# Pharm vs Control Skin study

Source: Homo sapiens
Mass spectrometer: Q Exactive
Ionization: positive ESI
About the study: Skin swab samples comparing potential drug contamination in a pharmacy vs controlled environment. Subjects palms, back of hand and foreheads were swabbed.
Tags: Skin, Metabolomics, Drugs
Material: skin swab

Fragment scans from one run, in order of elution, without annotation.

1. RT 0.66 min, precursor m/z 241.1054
{71.049, 5} {95.049, 5} {95.085, 5} {99.044, 16} {118.995, 5} {121.065, 5} {131.086, 5} {135.080, 6} {137.096, 5} {177.091, 5} {218.087, 5} {223.096, 9} {223.133, 8} {241.105, 100}

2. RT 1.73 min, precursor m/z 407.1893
{55.997, 5} {231.886, 7} {282.883, 7} {407.190, 100}

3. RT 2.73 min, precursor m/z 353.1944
{69.034, 10} {99.044, 9} {109.065, 11} {133.101, 16} {151.075, 7} {153.091, 9} {191.144, 9} {197.974, 7} {203.038, 7} {207.137, 7} {269.853, 8} {317.217, 7} {335.184, 8} {353.194, 100}

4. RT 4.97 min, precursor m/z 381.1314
{242.791, 5} {381.132, 100}
